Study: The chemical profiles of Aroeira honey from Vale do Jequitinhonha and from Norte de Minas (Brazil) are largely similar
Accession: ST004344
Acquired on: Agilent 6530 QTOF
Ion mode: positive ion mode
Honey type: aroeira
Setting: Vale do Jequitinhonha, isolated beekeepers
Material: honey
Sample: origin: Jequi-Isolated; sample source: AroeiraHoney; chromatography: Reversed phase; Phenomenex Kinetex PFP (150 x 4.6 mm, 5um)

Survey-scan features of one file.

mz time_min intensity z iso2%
203.081 12.01 1.7e3 - -
175.085 12.01 1.6e3 - -
217.101 12.01 1.4e3 - -
320.091 12.01 1.3e3 - -
200.069 12.01 1.2e3 - -
245.080 12.01 1.0e3 - -
118.917 12.02 2.4e3 - -
399.092 12.02 1.7e3 - -
223.132 12.02 1.7e3 - -
170.152 12.02 1.5e3 - -
334.156 12.02 1.5e3 - -
273.129 12.02 1.4e3 - -
158.189 12.02 1.4e3 - -
431.193 12.02 1.3e3 - -
259.039 12.02 1.3e3 - -
317.125 12.02 1.1e3 - -
319.113 12.02 1.1e3 - -
439.079 12.02 9.9e2 - -
143.061 12.02 9.8e2 - -
263.126 12.02 9.6e2 - -
287.146 12.03 1.6e3 - -
391.128 12.03 1.2e3 - -
341.145 12.03 1.2e3 - -
185.117 12.05 3.2e3 - -
159.082 12.05 1.5e3 - -
146.062 12.05 1.1e3 - -
241.144 12.05 1.0e3 - -
281.042 12.05 9.6e2 - -
137.133 12.06 1.2e3 - -
151.035 12.08 2.7e3 - -
285.113 12.08 2.1e3 - -
139.963 12.08 1.7e3 - -
140.961 12.08 1.6e3 - -
209.116 12.08 1.5e3 - -
216.158 12.08 1.2e3 - -
151.074 12.08 9.7e2 - -
160.075 12.09 2.2e3 - -
205.085 12.10 2.3e3 - -
185.041 12.10 2.3e3 - -
197.079 12.10 2.2e3 - -
